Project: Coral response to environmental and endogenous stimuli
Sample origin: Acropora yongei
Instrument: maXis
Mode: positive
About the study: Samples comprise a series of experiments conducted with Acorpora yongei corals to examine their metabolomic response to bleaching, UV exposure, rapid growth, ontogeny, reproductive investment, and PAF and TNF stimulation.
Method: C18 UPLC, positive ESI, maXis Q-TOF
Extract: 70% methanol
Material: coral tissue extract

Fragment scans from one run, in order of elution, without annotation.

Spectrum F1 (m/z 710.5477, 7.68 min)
strong (>30%): 355.223 378.338 379.240
medium (5-30%): 335.230 355.272 356.226 368.896 377.260 378.142 379.336 380.220 380.248 380.334 381.231 483.827 492.281 587.783 634.399

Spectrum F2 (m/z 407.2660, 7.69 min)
strong (>30%): 127.109 149.029 151.011 235.208 281.172 292.899 295.151 307.163
medium (5-30%): 91.053 107.046 119.086 121.110 125.097 137.098 242.922 255.211 272.888 405.248

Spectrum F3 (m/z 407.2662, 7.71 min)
strong (>30%): 281.169 295.152
medium (5-30%): 109.101 135.000 138.983 147.118 149.019 172.988 219.100 221.119 227.990 281.223 292.899 296.155 351.141 351.182 405.163 405.191

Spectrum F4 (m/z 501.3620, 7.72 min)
strong (>30%): 129.988 146.964 150.107 158.962 170.118 219.056 302.898 354.280 364.885 377.290 400.872 431.194 432.328 443.350 453.236 454.236 457.231 471.313

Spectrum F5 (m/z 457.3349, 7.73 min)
strong (>30%): 160.967 165.163 181.079 201.058 228.950 250.115 262.140 281.146 294.939 307.825 311.187 313.202 331.213 342.881 367.051 367.352 395.294 416.271

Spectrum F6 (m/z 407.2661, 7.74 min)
strong (>30%): 92.059 123.040 145.097 169.044 181.087 238.149 266.914 278.177 281.175 282.164 294.143 295.153 295.202 296.157 297.161 301.171 389.227 405.223

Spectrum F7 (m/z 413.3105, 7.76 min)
strong (>30%): 98.071 170.024 178.058 188.114 224.905 245.150 263.092 281.169 300.874 327.181 331.204 335.266 352.873 384.908 385.174 388.897 393.230 397.242

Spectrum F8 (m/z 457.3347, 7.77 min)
strong (>30%): 145.102 177.007 179.041 221.937 312.926 313.214 329.096 333.206 357.181 367.211 387.278 388.250 393.155 397.905 400.279 412.301 455.292 455.356

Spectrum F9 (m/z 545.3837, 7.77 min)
strong (>30%): 123.122 199.054 219.150 234.930 294.925 304.263 313.117 339.158 347.254 349.267 353.269 401.302 418.218 447.243 481.809 485.389 503.162 543.329

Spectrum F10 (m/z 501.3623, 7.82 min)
strong (>30%): 133.101 157.039 157.097 227.959 239.121 270.844 279.167 298.889 301.151 305.205 318.120 333.268 373.210 425.083 435.171 439.249 443.308 461.368

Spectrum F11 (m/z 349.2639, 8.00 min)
strong (>30%): 123.083 179.145 293.210 294.208
medium (5-30%): 97.063 107.089 109.065 109.104 124.085 133.103 135.005 135.080 137.135 145.097 165.120 181.988 249.187 277.749

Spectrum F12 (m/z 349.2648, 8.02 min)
strong (>30%): 109.065 123.081 137.095 293.213
medium (5-30%): 95.083 123.118 135.087 146.110 147.117 152.118 167.146 172.070 173.103 173.137 201.163 234.211 255.138 294.213

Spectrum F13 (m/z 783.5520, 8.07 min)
strong (>30%): 403.282
medium (5-30%): 385.277 404.285 407.279
weak (<5%): 158.964 226.953 362.925 404.975 405.331 445.754 447.306 553.251

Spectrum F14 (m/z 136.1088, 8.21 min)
strong (>30%): 106.067 120.081 121.088
medium (5-30%): 93.056 103.055 109.018 118.067 122.094 134.097

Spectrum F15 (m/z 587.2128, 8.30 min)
strong (>30%): 171.100 183.010 255.134 419.318 441.316 457.244 472.844 483.218 483.873 484.225 496.220 511.206 514.226 527.200 528.197 543.244 584.370
medium (5-30%): 223.099

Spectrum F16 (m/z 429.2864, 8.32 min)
strong (>30%): 411.290
medium (5-30%): 90.973 124.997 129.057 131.047 158.966 207.057 209.155 226.953 249.030 269.072 311.295 318.095 327.225 343.135 397.306 412.294 427.338

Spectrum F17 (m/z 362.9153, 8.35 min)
strong (>30%): 158.962 179.141 226.946 263.095 290.265 331.255
medium (5-30%): 211.033 228.950 230.908 242.928 292.163 295.079 300.916 303.074 305.135 323.219 361.251 361.285

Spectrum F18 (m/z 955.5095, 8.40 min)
strong (>30%): 243.949 309.238 322.891 426.213 437.176 464.867 489.124 556.072 583.894 586.860 653.311 671.822 686.864 706.827 749.365 826.009 847.232 948.952

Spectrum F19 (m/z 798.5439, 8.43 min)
strong (>30%): 184.074
medium (5-30%): 117.072 143.088 149.128 169.083 185.076 187.149 201.162 213.166 226.164 226.953 275.115 359.277 451.288 494.273 633.453 780.555 781.542

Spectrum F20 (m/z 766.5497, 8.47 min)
strong (>30%): 184.074
medium (5-30%): 105.114 185.078 226.957 362.932 407.285 407.319 410.292 430.910 454.283 495.332
weak (<5%): 125.011 200.951 288.948 347.129 426.020 525.243 694.853

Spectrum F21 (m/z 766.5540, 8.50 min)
strong (>30%): 184.074
medium (5-30%): 123.042 200.948 226.949 381.296 407.277 408.285 428.876
weak (<5%): 129.990 185.076 186.084 221.170 251.129 288.920 430.920 431.183 584.545 586.162

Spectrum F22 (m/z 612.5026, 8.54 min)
strong (>30%): 199.091 253.112 297.207
medium (5-30%): 109.101 135.007 135.120 158.962 174.956 227.144 256.112 257.240 285.279 295.196 305.247 381.310 386.880 397.287 467.214

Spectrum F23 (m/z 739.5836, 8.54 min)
strong (>30%): 381.298
medium (5-30%): 158.963 169.104 175.112 182.061 239.091 243.934 265.220 267.165 369.886 378.343 382.130 382.305 385.231 398.887 430.823 441.266 558.836

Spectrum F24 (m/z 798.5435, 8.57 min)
strong (>30%): 184.075
medium (5-30%): 109.103 129.150 135.000 149.129 157.107 200.951 228.956 267.218 274.021 313.227 388.859 404.904 465.843 521.314 561.450 743.499 796.558

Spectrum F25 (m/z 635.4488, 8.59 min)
strong (>30%): 158.965 226.952 333.243 543.404
medium (5-30%): 121.099 133.105 161.134 163.146 173.134 174.131 194.931 195.177 241.194 245.170 287.239 371.246 385.241 391.292

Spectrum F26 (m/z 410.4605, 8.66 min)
strong (>30%): 177.029 184.083 186.219 188.120 200.029 209.080 214.248 230.932 242.290 275.121 297.178 341.213 390.217
medium (5-30%): 407.321

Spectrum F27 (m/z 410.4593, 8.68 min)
strong (>30%): 123.084 150.122 187.150 204.058 214.261 231.099 242.291 271.326 275.162 343.224 353.184 408.194
medium (5-30%): 247.128

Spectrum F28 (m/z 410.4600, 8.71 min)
strong (>30%): 119.086 140.963 144.928 158.964 184.986 186.221 187.226 213.007 214.258 240.271 242.299 245.014 249.071 249.122 316.848 318.866 362.301 404.103

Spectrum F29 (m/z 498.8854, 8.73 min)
strong (>30%): 158.965 226.952
medium (5-30%): 128.949 177.005 177.167 181.080 184.078 259.054 294.954 295.080 296.915 311.156 362.925 400.224 455.128 496.328 496.581 497.270

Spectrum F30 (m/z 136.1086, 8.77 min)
strong (>30%): 120.081 121.089
medium (5-30%): 65.895 91.068 93.097 94.068 106.065 107.070 117.059 118.063 118.080 122.090 133.090 134.095

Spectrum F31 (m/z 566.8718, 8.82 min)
strong (>30%): 226.954 227.960
medium (5-30%): 123.944 135.115 158.968 209.074 228.953 294.944 298.033 362.928 377.313 397.901 402.759 411.868 430.918 471.546 508.286 565.346

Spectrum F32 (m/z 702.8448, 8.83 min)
strong (>30%): 226.953
medium (5-30%): 158.963 200.954 221.158 222.192 227.950 294.941 362.930 372.950 382.294 413.291 415.163 430.913 457.209 531.413 545.897 585.833 640.829

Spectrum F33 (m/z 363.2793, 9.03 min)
strong (>30%): 109.066 123.081 135.083 137.098 159.121 161.135 179.143 363.282
medium (5-30%): 95.046 95.089 97.067 149.104 149.133 151.112 160.972 233.194 307.223 331.267

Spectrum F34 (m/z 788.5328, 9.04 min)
strong (>30%): 226.953 729.484 788.545
medium (5-30%): 215.065 294.970 310.935 362.929 377.228 397.179 417.298 423.329 447.903 486.837 605.487 640.734 659.304 730.489 731.485

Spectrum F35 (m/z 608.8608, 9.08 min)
strong (>30%): 200.950
medium (5-30%): 158.965 178.089 201.949 202.984 211.151 250.152 252.882 267.129 296.180 301.212 311.294 340.012 348.891 378.922 470.824 535.424 605.430

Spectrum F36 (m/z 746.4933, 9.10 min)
strong (>30%): 148.959 158.969 200.954 223.110 226.959 281.941 336.924 385.246 404.905 472.904 557.469 718.838
medium (5-30%): 353.907 381.194 433.248 519.871 552.841 582.752

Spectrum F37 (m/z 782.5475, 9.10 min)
strong (>30%): 184.074
medium (5-30%): 125.002 158.966 185.081 235.902 242.919 271.068 374.879 381.151 385.137 387.272 404.912 443.930 447.914 643.510 764.565 765.559 780.559

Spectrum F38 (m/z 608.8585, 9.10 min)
strong (>30%): 200.954
medium (5-30%): 135.005 173.051 249.917 251.089 251.127 259.163 265.964 279.115 336.931 353.140 383.327 390.868 394.298 447.906 455.129 464.882 482.790

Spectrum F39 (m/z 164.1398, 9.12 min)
strong (>30%): 122.093 134.097 135.105
medium (5-30%): 82.009 91.054 93.057 106.069 116.067 120.078 121.090 133.088 136.108 137.115 147.100 148.113 149.118 150.118 162.129

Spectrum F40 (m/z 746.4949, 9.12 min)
strong (>30%): 200.956 226.958 283.994 310.932 336.922 351.113 402.334 474.921 493.860 679.492
medium (5-30%): 243.947 282.892 381.292 404.924 603.463 617.447 685.460 702.831

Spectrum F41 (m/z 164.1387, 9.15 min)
strong (>30%): 120.079 134.097 135.105 149.123
medium (5-30%): 72.017 106.069 106.907 107.071 115.055 116.065 118.076 121.087 133.088 134.982 136.080 137.108 148.114 148.139

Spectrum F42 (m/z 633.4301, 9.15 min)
strong (>30%): 105.069 158.964 226.953 359.253
medium (5-30%): 117.072 119.088 149.095 155.068 183.115 213.161 216.182 216.926 231.136 282.111 283.202 294.934 360.319 565.835

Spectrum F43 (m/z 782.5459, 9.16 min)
strong (>30%): 184.075
medium (5-30%): 158.964 185.075 226.952 227.952 242.928 244.970 307.896 311.148 332.231 337.928 422.229 441.204 441.940 451.192 723.449 764.551 766.658

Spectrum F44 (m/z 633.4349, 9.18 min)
strong (>30%): 226.952
medium (5-30%): 158.967 159.968 176.153 199.149 201.126 214.164 265.966 285.226 296.187 298.920 331.221 358.246 359.253 479.322 486.907 577.357 631.332

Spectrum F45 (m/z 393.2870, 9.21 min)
strong (>30%): 149.023
medium (5-30%): 123.042 129.992 150.028 158.966 191.066 195.100 207.862 277.142 281.177 282.174 300.215 332.226 353.086 373.188

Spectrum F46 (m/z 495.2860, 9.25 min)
strong (>30%): 111.041 140.958 158.966 226.958 261.751 323.209 375.175 381.286 409.779 420.892 428.331 431.414 436.234 439.203 477.338 493.208 493.336 493.730

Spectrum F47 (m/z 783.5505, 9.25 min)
strong (>30%): 393.298 413.266
medium (5-30%): 158.964 184.075 185.073 200.959 226.953 242.925 379.920 394.302 395.298 410.275 414.270 446.899 508.852 511.914 641.309 725.462

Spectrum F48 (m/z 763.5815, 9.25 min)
strong (>30%): 184.073 393.297
medium (5-30%): 158.963 200.950 205.048 216.927 226.952 270.988 311.914 336.923 391.331 394.299 395.305 396.294 421.905 423.911 425.827 495.301

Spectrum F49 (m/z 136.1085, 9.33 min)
strong (>30%): 120.081 121.089
medium (5-30%): 91.053 96.081 102.045 106.064 107.075 108.081 119.071 122.093 123.100 134.096 136.112
weak (<5%): 134.123

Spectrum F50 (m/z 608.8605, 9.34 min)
strong (>30%): 200.954
medium (5-30%): 128.955 135.005 193.198 213.259 226.953 242.925 249.165 261.114 292.868 329.233 336.930 379.183 404.914 475.292 547.482 578.363 607.358

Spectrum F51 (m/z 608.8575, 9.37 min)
strong (>30%): 200.954 226.951
medium (5-30%): 132.991 135.000 158.968 159.974 179.103 243.950 294.881 336.933 341.151 361.275 387.827 388.839 415.326 475.318 575.400 606.667

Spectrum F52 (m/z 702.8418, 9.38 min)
strong (>30%): 226.953
medium (5-30%): 150.134 158.964 215.121 223.166 227.957 238.144 243.944 252.877 294.937 313.167 336.916 337.105 362.926 381.306 430.852 430.908 673.856

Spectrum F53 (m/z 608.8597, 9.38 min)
strong (>30%): 200.952
medium (5-30%): 158.966 195.112 201.954 216.934 226.953 267.058 270.976 297.896 320.859 326.171 329.237 335.175 336.923 354.191 381.186 446.903 452.910

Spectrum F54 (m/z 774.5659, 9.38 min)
strong (>30%): 104.104 200.952 226.953 231.081 262.921 271.985 294.934 336.937 353.910 362.926 364.266 404.917 414.267 430.922 514.981 600.477 771.470 772.579

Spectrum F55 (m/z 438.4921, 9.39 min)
strong (>30%): 104.993 148.937 149.022 195.065 214.255 217.081 235.046 264.058 270.317 283.082 302.202 331.190 334.305 346.180 371.163 371.430 423.399 436.314

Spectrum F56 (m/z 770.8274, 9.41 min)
strong (>30%): 184.076 185.078 226.951 362.931 430.911
medium (5-30%): 158.965 227.953 228.953 251.103 294.931 312.177 363.938 413.036 413.263 431.934 472.891 767.466 767.584

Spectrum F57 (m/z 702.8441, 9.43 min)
strong (>30%): 226.954 362.926
medium (5-30%): 131.132 158.963 182.088 223.099 227.954 242.931 290.248 294.932 295.934 328.703 430.905 461.373 464.378 496.045 583.875 699.655

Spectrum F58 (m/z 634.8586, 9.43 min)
strong (>30%): 158.963 226.953
medium (5-30%): 119.866 124.051 153.055 174.940 190.909 227.956 229.999 259.935 278.187 336.922 345.169 362.929 541.818 599.867 631.198 632.519

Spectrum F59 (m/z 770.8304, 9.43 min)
strong (>30%): 184.074 226.952 362.930 430.910
medium (5-30%): 175.955 200.951 226.985 228.952 294.938 349.159 381.298 401.195 413.266 414.081 472.381 477.364 586.841 657.803

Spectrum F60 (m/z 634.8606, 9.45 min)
strong (>30%): 226.954
medium (5-30%): 137.055 158.966 159.967 174.957 200.949 224.987 228.960 264.917 283.260 294.943 295.101 323.876 362.849 370.913 451.865 544.492 599.908

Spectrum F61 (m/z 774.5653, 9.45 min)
strong (>30%): 158.964 226.956 362.935 413.282
medium (5-30%): 132.105 135.006 228.960 265.977 281.938 291.165 294.942 336.266 336.927 404.919 430.930 570.889 577.274 772.573

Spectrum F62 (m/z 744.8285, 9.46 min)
strong (>30%): 200.951 226.957 336.929
medium (5-30%): 158.962 184.074 323.038 342.230 404.915 405.918 438.779 469.873 469.912 498.901 515.398 562.825 576.380 597.498 718.855

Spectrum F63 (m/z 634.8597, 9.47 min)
strong (>30%): 226.953
medium (5-30%): 150.131 158.966 185.054 197.975 209.116 218.918 227.954 228.954 250.116 263.161 294.948 319.162 321.185 434.903 495.856 517.429 633.152

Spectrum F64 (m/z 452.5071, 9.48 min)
strong (>30%): 149.056 158.964 173.135 185.057 217.020 228.266 251.124 303.231 337.095 343.144 385.195 407.231 413.265 417.374 450.737

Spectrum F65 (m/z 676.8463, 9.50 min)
strong (>30%): 336.933 404.923 472.899
medium (5-30%): 158.964 200.954 226.961 239.091 270.982 294.937 337.934 338.940 385.176 405.929 406.921 498.932 585.441 608.883 643.429

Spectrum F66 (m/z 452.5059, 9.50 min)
strong (>30%): 129.986 154.086 158.969 162.943 165.089 186.223 200.949 211.121 226.954 242.278 243.289 267.120 275.123 291.158 319.105 330.890 354.334 392.246

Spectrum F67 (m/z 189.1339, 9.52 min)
strong (>30%): 134.096 149.122 159.094
medium (5-30%): 115.053 118.063 118.972 122.095 132.079 134.125 135.100 136.115 144.069 148.118 150.122 158.094 173.077 174.136 176.106

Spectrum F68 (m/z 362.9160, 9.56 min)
strong (>30%): 90.979 158.964 191.070 226.950 242.073 271.240 307.156 316.157 361.214 361.250
medium (5-30%): 215.062 230.054 232.059

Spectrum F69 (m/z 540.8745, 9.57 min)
strong (>30%): 200.953
medium (5-30%): 132.988 215.030 226.952 233.155 249.212 263.858 265.963 269.866 283.289 361.055 362.839 471.339 498.384 499.406 503.372 525.416 539.288

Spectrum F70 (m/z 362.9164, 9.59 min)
strong (>30%): 90.975 139.075 158.964 189.110 191.182 221.193 225.192 226.951 230.050 311.155 333.276 346.202 361.249
medium (5-30%): 159.008 231.081 235.089 289.218 361.214

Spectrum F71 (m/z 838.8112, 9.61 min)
strong (>30%): 226.953 362.927 430.914
medium (5-30%): 157.045 216.921 285.951 294.941 336.926 498.651 498.911 566.884 583.880 626.881 642.817 694.868 708.819 743.243 835.716

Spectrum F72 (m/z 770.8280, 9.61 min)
strong (>30%): 184.075 226.952 362.925
medium (5-30%): 227.953 311.053 336.923 363.932 427.846 430.850 430.912 431.914 441.294 462.352 525.863 529.447 598.848 634.864 749.479

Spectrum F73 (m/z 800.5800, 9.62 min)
strong (>30%): 104.105 158.966 226.951 237.223 268.953 326.905 381.240 394.305 430.912 441.298 446.900 456.810 499.896 572.710 624.870 692.855 738.467 757.532

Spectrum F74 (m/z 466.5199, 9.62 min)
strong (>30%): 125.128 226.958 235.128 240.922 242.281 252.886 253.139 263.919 270.318 281.169 302.216 311.078 317.208 323.134 330.256 339.826 411.154 420.215
